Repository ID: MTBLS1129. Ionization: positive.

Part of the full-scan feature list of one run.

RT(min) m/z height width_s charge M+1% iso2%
1.93 618.205 5.1e3 1 - - -
1.94 440.089 1.4e4 2 2 37 -
1.94 459.064 8.2e3 2 1 24 -
1.94 244.165 6.2e3 2 - - -
1.94 357.246 4.1e3 2 - - -
1.94 448.088 7.4e3 2 - - -
1.94 467.060 6.9e3 2 - - -
1.94 581.097 5.2e3 3 - - -
1.94 440.967 5.2e3 2 - - -
1.94 385.716 5.1e3 2 - - -
1.94 441.218 5.0e3 2 - - -
1.94 600.071 4.9e3 3 - - -
1.94 587.622 4.5e3 2 3 84 -
1.94 612.610 4.3e3 3 2 47 -
1.94 449.732 3.7e3 2 - - -
1.94 450.452 3.6e3 2 - - -
1.95 593.301 2.2e4 2 1 26 -
1.95 392.711 5.0e3 2 - - -
1.95 319.388 3.5e3 1 - - -
1.95 231.907 3.5e3 2 - - -
1.95 308.685 3.5e3 2 2 46 -
1.96 478.575 5.1e3 2 2 46 -
1.96 240.102 1.9e4 3 1 16 -
1.96 262.083 5.4e3 2 - - -
1.96 412.698 4.8e3 2 - - -
1.96 451.603 4.3e3 2 - - -
1.96 856.142 3.9e3 2 1 32 -
1.97 263.596 2.6e4 3 2 27 -
1.97 136.062 2.1e4 2 - - -
1.97 346.968 1.2e4 2 - - -
1.97 347.215 9.2e3 2 - - -
1.97 447.547 6.1e3 2 - - -
1.97 612.082 5.4e3 4 - - -
1.97 462.283 5.3e3 2 3 83 -
1.97 423.056 4.4e3 2 2 33 -
1.97 347.464 3.7e3 2 - - -
1.97 404.082 3.5e3 3 - - -
1.97 306.543 1.7e4 2 2 25 -
1.97 315.548 7.2e3 2 - - -
1.97 552.734 4.6e3 2 1 49 -
1.98 328.694 7.9e3 2 - - -
1.98 590.123 7.1e3 2 - - -
1.98 305.086 7.1e3 2 - - -
1.98 600.469 4.3e3 2 - - -
1.98 460.091 4.0e3 3 2 49 -
1.98 314.538 3.5e3 2 - - -
1.98 534.216 1.1e4 2 2 46 -
1.98 523.226 1.0e4 2 2 48 -
1.98 236.070 7.9e3 6 - - -
1.98 282.119 6.5e3 2 - - -
1.98 509.220 6.3e3 2 2 46 -
1.98 471.069 4.6e3 2 2 35 -
1.98 368.977 4.0e3 2 - - -
1.98 368.720 3.8e3 2 - - -
1.98 479.067 3.7e3 2 - - -
1.98 465.705 3.5e3 2 - - -
1.99 265.080 7.7e3 2 - - -
1.99 487.238 4.5e3 2 - - -
1.99 545.208 3.4e3 2 2 43 -
1.99 272.933 5.4e3 54 - - -
2.01 139.986 4.6e3 12 - - -
2.01 272.169 4.4e3 3 - - -
2.01 480.702 3.8e3 2 - - -
2.02 88.953 2.1e4 1 - - -
2.02 198.940 1.5e4 2 - - -
2.02 188.920 1.2e4 1 - - -
2.02 151.035 8.7e3 83 - - -
2.02 100.112 8.0e3 2 - - -
2.02 601.101 7.9e3 2 - - -
2.02 231.908 7.1e3 8 - - -
2.02 280.096 6.6e3 2 - - -
2.02 368.847 6.6e3 2 - - -
2.02 77.038 6.1e3 1 - - -
2.02 337.200 5.8e3 4 - - -
2.02 350.829 4.1e3 1 - - -
2.02 236.073 8.7e3 20 - - -
2.02 182.985 3.5e3 41 - - -
2.03 185.023 7.3e3 66 - - -
2.03 257.979 6.1e3 3 - - -
2.03 370.730 5.7e3 2 - - -
2.04 427.223 8.8e3 2 - - -
2.04 239.966 5.2e3 6 - - -
2.04 218.974 4.3e3 11 - - -
2.04 326.145 4.3e3 1 - - -
2.04 348.102 8.8e3 2 - - -
2.05 202.014 4.8e3 11 - - -
2.05 337.195 3.8e3 2 2 52 -
2.05 472.240 2.6e4 2 1 20 -
2.05 255.598 6.7e3 3 - - -
2.05 438.740 6.7e3 2 2 41 -
2.05 118.123 6.1e3 22 - - -
2.06 239.969 4.8e3 2 - - -
2.06 272.936 5.8e3 4 - - -
2.07 70.013 5.0e3 86 - - -
2.07 495.260 3.6e3 2 2 52 -
2.07 572.518 6.1e3 2 2 79 -
2.07 218.977 4.5e3 5 - - -
2.09 318.166 7.3e3 2 2 34 -
2.09 239.966 5.0e3 4 - - -
2.10 172.309 2.2e4 2 - - -
2.11 258.064 2.1e4 2 - - -
2.11 195.123 2.0e4 2 - - -
2.11 233.077 1.3e4 2 - - -
2.11 217.369 1.2e4 2 - - -
2.11 129.536 6.4e3 2 - - -
2.11 295.523 3.6e3 1 - - -
2.11 242.100 1.5e4 1 - - -
2.11 138.542 7.7e3 2 - - -
2.11 117.038 7.4e3 2 - - -
2.11 150.049 7.1e3 2 - - -
2.11 299.090 6.4e3 2 - - -
2.11 276.075 5.7e3 2 - - -
2.11 317.100 3.8e3 2 - - -
2.12 218.974 4.4e3 8 - - -
2.13 154.990 5.5e3 163 - - -
2.14 252.071 7.4e3 2 - - -
2.14 300.690 4.8e3 2 2 38 -
2.14 425.680 4.4e3 2 - - -
2.15 424.195 2.2e4 2 - - -
2.15 402.212 5.1e3 2 2 52 -
2.15 409.175 8.3e3 2 - - -
2.15 247.128 7.1e3 2 - - -
2.15 413.200 4.1e3 2 - - -
2.16 128.019 1.3e4 104 - - -
2.16 501.141 1.4e4 2 2 39 -
2.16 272.933 5.9e3 4 - - -
2.16 231.910 4.8e3 3 - - -
2.17 431.534 1.0e4 2 3 59 -
2.17 635.799 4.5e3 2 2 62 -
2.18 257.975 5.8e3 8 - - -
2.19 408.885 3.4e3 2 3 66 -
2.19 343.128 3.9e3 2 - - -
2.20 207.110 1.4e4 2 - - -
2.20 257.979 5.5e3 3 - - -
2.20 201.044 1.4e4 2 - - -
2.20 98.537 5.6e3 2 - - -
2.20 89.532 4.7e3 1 - - -
2.20 126.990 4.6e3 45 - - -
2.21 218.151 6.5e3 77 - - -
2.21 445.867 3.7e3 3 - - -
2.22 297.169 2.8e4 2 2 28 -
2.22 232.154 3.0e4 2 - - -
2.22 446.259 4.3e3 2 - - -
2.23 365.214 1.7e4 2 - - -
2.23 228.103 6.5e3 2 - - -
2.23 711.827 3.5e3 2 2 68 -
2.24 302.195 2.1e4 2 - - -
2.24 485.357 8.6e3 2 1 30 -
2.24 237.002 4.0e3 3 - - -
2.24 231.907 5.0e3 4 - - -
2.24 176.554 4.5e3 207 - - -
2.24 402.188 4.5e3 2 2 40 -
2.24 218.974 4.3e3 4 - - -
2.26 380.208 5.6e3 2 2 45 -
2.26 391.228 1.1e4 2 3 57 -
2.26 378.733 3.7e3 2 - - -
2.27 236.070 5.4e3 2 - - -
2.27 229.152 5.1e3 3 - - -
2.27 270.191 4.9e3 4 - - -
2.27 215.092 7.5e3 135 - - -
2.28 181.070 5.8e3 2 - - -
2.28 129.979 3.9e3 32 - - -
2.29 454.739 4.1e3 2 2 47 -
2.30 239.149 1.5e4 2 - - -
2.30 262.133 1.2e4 2 - - -
2.30 277.103 4.5e3 2 - - -
2.30 201.109 3.9e3 2 - - -
2.30 320.079 3.9e3 3 - - -
2.30 136.062 1.2e4 2 - - -
2.30 230.138 4.7e3 4 - - -
2.30 364.961 3.9e3 2 - - -
2.31 139.018 9.8e3 115 - - -
2.31 272.933 7.0e3 12 - - -
2.31 477.256 6.8e3 2 3 79 -
2.31 569.069 6.3e3 1 2 88 -
2.31 236.070 4.8e3 5 - - -
2.32 569.322 8.0e3 2 - - -
2.32 568.742 6.2e3 2 - - -
2.32 557.749 4.0e3 2 - - -
2.33 346.221 1.2e4 2 1 17 -
2.33 434.569 7.2e3 2 3 71 -
2.33 243.184 3.1e4 2 2 27 -
2.33 160.075 4.5e3 2 - - -
2.34 170.060 2.9e4 2 1 11 -
2.34 622.328 2.2e4 2 - - -
2.34 159.091 2.1e4 2 - - -
2.34 117.056 1.7e4 2 - - -
2.34 132.081 1.7e4 2 1 12 -
2.34 622.074 1.6e4 2 2 95 -
2.34 289.049 1.5e4 2 - - -
2.34 188.318 1.4e4 1 - - -
2.34 115.054 1.3e4 2 - - -
2.34 498.066 1.1e4 3 - - -
2.34 142.065 1.1e4 2 - - -
2.34 130.065 1.0e4 2 - - -
2.34 227.078 8.7e3 2 - - -
2.34 622.828 7.5e3 2 - - -
2.34 497.862 7.4e3 3 - - -
2.34 306.039 6.6e3 2 - - -
2.34 145.084 6.1e3 2 - - -
2.34 590.659 6.0e3 1 - - -
2.34 243.044 5.4e3 2 - - -
2.34 373.001 4.9e3 2 - - -
2.34 505.651 4.7e3 3 - - -
2.34 329.195 4.6e3 3 3 44 -
2.34 631.808 4.5e3 2 - - -
2.34 498.462 4.2e3 3 - - -
2.34 498.262 8.8e3 2 - - -
2.34 442.990 7.4e3 3 - - -
2.34 443.246 5.1e3 3 - - -
2.34 505.452 3.6e3 2 - - -
2.35 590.313 1.2e4 3 - - -
2.35 658.844 3.6e3 5 2 76 -
2.35 439.242 1.3e4 2 3 65 -
2.36 590.060 6.4e3 3 - - -
2.36 472.452 4.3e3 3 - - -
2.36 708.353 4.0e3 2 - - -
2.37 236.073 4.5e3 7 - - -
2.37 566.897 3.5e3 3 - - -
2.37 386.630 1.7e4 2 2 38 -
2.37 734.300 1.5e4 2 1 28 -
2.38 441.331 9.7e3 2 - - -
2.38 221.169 8.1e3 2 - - -
2.38 577.258 7.9e3 2 - - -
2.38 475.251 6.7e3 2 2 60 -
2.38 297.171 6.4e3 2 - - -
2.38 298.040 5.4e3 10 - - -
2.38 257.975 5.4e3 4 - - -
2.38 493.769 5.3e3 3 2 54 -
2.38 475.505 7.2e3 2 - - -
2.38 494.020 4.8e3 2 - - -
2.38 633.330 4.5e3 3 3 103 -
2.39 532.782 4.5e3 3 2 43 -
2.39 298.044 4.8e3 5 - - -
2.39 682.036 4.3e3 2 3 99 -
2.40 448.249 1.5e4 2 2 43 -
2.40 509.606 9.5e3 2 3 82 -
2.40 459.242 1.4e4 2 2 46 -
2.40 456.235 1.3e4 2 2 47 -
2.40 304.495 1.2e4 2 3 45 -
2.40 873.507 7.1e3 2 1 41 -
2.40 467.226 5.0e3 2 - - -
2.40 692.041 4.3e3 2 3 118 -
2.40 439.099 3.8e3 5 - - -
2.40 348.069 3.4e3 5 - - -
2.41 412.558 7.1e3 4 2 33 -
2.41 522.781 4.3e3 2 - - -
2.41 590.302 7.9e3 3 2 41 -
2.41 590.054 6.0e3 2 2 72 -
2.41 561.282 5.8e3 2 2 51 -
2.41 257.979 5.3e3 5 - - -
2.42 261.143 1.3e4 2 - - -
2.42 279.092 6.6e3 23 - - -
2.42 466.922 4.7e3 2 - - -
2.42 583.266 3.6e3 2 - - -
2.43 420.455 6.8e3 2 - - -
2.43 560.270 5.7e3 2 3 91 -
2.43 378.630 4.1e3 1 - - -
2.43 820.915 4.0e3 2 - - -
2.43 558.284 3.9e3 3 - - -
2.43 821.427 3.7e3 2 - - -
2.43 572.280 3.5e3 2 - - -
2.43 231.904 5.1e3 3 - - -
2.43 326.169 4.0e3 2 - - -
2.43 666.827 3.6e3 2 2 96 -
2.43 558.291 3.6e3 3 - - -
2.44 283.175 2.0e4 2 - - -
2.44 533.872 4.5e3 1 - - -
2.44 667.073 3.8e3 2 - - -
2.44 321.129 3.8e3 1 - - -
2.44 534.063 3.5e3 2 - - -
2.44 362.637 2.7e4 2 2 36 -
2.44 381.609 8.6e3 2 2 37 -
2.44 513.267 7.4e3 2 - - -
2.44 341.631 4.1e3 2 2 42 -
2.44 373.624 4.0e3 2 - - -
2.44 354.648 3.8e3 2 2 52 -
2.45 155.155 3.1e4 2 1 9 -
2.45 504.938 1.8e4 3 3 85 -
2.45 571.298 4.5e3 3 3 81 -
2.45 316.211 1.2e4 2 1 20 -
2.46 218.974 4.4e3 3 - - -
2.46 129.979 3.8e3 103 - - -
2.47 560.598 1.0e4 2 3 89 -
2.47 420.702 8.4e3 3 2 46 -
2.47 420.952 8.0e3 2 - - -
2.47 821.412 6.7e3 3 2 92 -
2.47 326.800 3.6e3 2 - - -
2.48 470.722 6.4e3 2 2 57 -
2.48 301.120 7.8e3 4 1 13 -
2.49 477.563 4.5e3 2 3 70 -
2.49 234.006 4.4e3 3 - - -
2.49 236.999 4.2e3 1 - - -
2.49 384.772 1.2e4 2 2 48 -
2.49 137.022 5.9e3 3 - - -
2.49 517.913 5.4e3 2 3 108 -
2.50 505.264 3.1e4 2 3 74 -
2.50 174.021 8.8e3 2 - - -
2.50 757.384 5.6e3 1 2 71 -
2.50 218.977 4.7e3 7 - - -
2.50 760.880 4.6e3 3 2 89 -
2.50 388.686 4.3e3 3 - - -
2.50 520.244 6.5e3 2 - - -
2.50 520.571 4.9e3 3 - - -
2.51 222.150 4.8e3 2 - - -
2.51 257.184 4.7e3 2 - - -
2.51 305.699 3.8e3 4 2 40 -
2.51 344.179 3.4e3 2 - - -
2.52 362.890 2.8e4 3 - - -
2.52 88.953 2.1e4 1 - - -
2.52 188.919 1.1e4 2 - - -
2.52 120.080 8.7e3 1 - - -
2.52 280.097 8.4e3 1 - - -
2.52 88.022 8.0e3 2 - - -
2.52 231.907 6.8e3 13 - - -
2.52 100.111 6.7e3 2 - - -
2.52 558.289 6.1e3 1 - - -
2.52 229.145 4.5e3 3 - - -
2.52 216.951 4.1e3 2 - - -
2.52 77.038 3.8e3 2 - - -
2.52 167.013 1.7e4 115 - - -
2.52 255.942 1.4e4 5 - - -
2.52 585.370 9.9e3 2 1 31 -
2.52 236.073 4.4e3 8 - - -
2.52 293.190 4.4e3 2 - - -
2.52 169.045 4.2e3 119 - - -
2.53 585.376 7.6e3 3 1 41 -
2.53 118.122 5.9e3 27 - - -
2.53 523.234 9.1e3 2 3 84 -
2.53 765.373 8.7e3 2 - - -
2.53 392.679 8.4e3 2 - - -
2.53 392.925 7.5e3 2 - - -
2.54 523.230 8.4e3 2 3 90 -
2.54 528.267 8.3e3 3 1 40 -
2.54 765.865 6.9e3 2 - - -
2.54 437.753 6.2e3 2 2 54 -
2.54 195.087 6.2e3 2 - - -
2.54 295.127 4.2e3 2 - - -
2.54 396.874 5.0e3 3 3 55 -
2.54 236.999 4.5e3 3 - - -
2.54 560.253 3.7e3 2 - - -
2.54 283.609 3.5e3 3 - - -
2.55 298.039 5.2e3 4 - - -
2.55 130.158 4.7e3 7 - - -
2.55 588.777 4.2e3 2 2 40 -
2.55 588.528 3.9e3 2 2 67 -
2.56 327.200 2.6e4 2 - - -
2.56 344.227 1.8e4 2 1 13 -
2.56 257.979 5.2e3 6 - - -
2.56 365.155 4.5e3 2 - - -
2.56 585.051 3.5e3 2 2 98 -
2.57 653.323 2.0e4 2 1 33 8
2.57 346.140 1.1e4 2 2 32 -
2.57 585.299 5.0e3 2 - - -
2.57 644.634 4.0e3 2 3 87 -
2.57 637.302 3.9e3 2 3 97 -
2.57 147.035 3.6e3 18 - - -
2.57 547.758 3.4e3 2 - - -
2.58 372.219 3.5e3 4 - - -
2.58 450.760 1.9e4 2 2 51 -
2.58 526.294 1.3e4 2 - - -
2.58 526.045 1.2e4 2 2 68 -
2.58 313.492 3.9e3 1 3 53 -
2.59 472.286 7.4e3 3 2 48 -
2.59 628.822 5.0e3 3 - - -
2.59 629.321 8.1e3 2 - - -
2.59 719.216 7.3e3 2 - - -
2.59 718.784 5.4e3 2 - - -
2.59 719.360 4.3e3 2 - - -
2.59 583.284 4.2e3 2 2 56 -
2.59 629.192 4.1e3 2 - - -
2.59 629.442 3.9e3 2 - - -
2.59 629.064 3.6e3 2 2 70 -
2.60 719.072 7.3e3 2 - - -
2.60 718.929 7.0e3 2 - - -
2.60 246.170 3.7e3 3 - - -
2.60 770.737 3.1e4 3 3 73 -
2.60 827.749 2.8e4 3 - - -
2.60 660.628 2.7e4 2 - - -
2.60 770.568 2.4e4 2 3 122 -
2.60 661.059 2.3e4 2 - - -
2.60 679.070 2.3e4 2 - - -
2.60 679.211 1.9e4 2 - - -
2.60 993.905 1.9e4 2 - - -
2.60 834.748 1.7e4 2 - - -
2.60 578.303 1.6e4 3 - - -
2.60 678.928 1.6e4 2 - - -
2.60 715.498 1.5e4 3 - - -
2.60 792.078 1.5e4 2 3 72 -
2.60 679.355 1.5e4 2 - - -
2.60 578.430 1.4e4 2 - - -
2.60 578.558 1.3e4 2 - - -
2.60 578.176 1.2e4 2 2 47 -
2.60 661.206 1.2e4 3 - - -
2.60 791.905 1.2e4 2 3 115 -
2.60 621.071 1.2e4 2 1 25 -
2.60 994.106 1.1e4 2 - - -
2.60 770.399 1.0e4 3 1 58 -
2.60 660.490 1.0e4 2 - - -
2.60 924.676 9.4e3 2 - - -
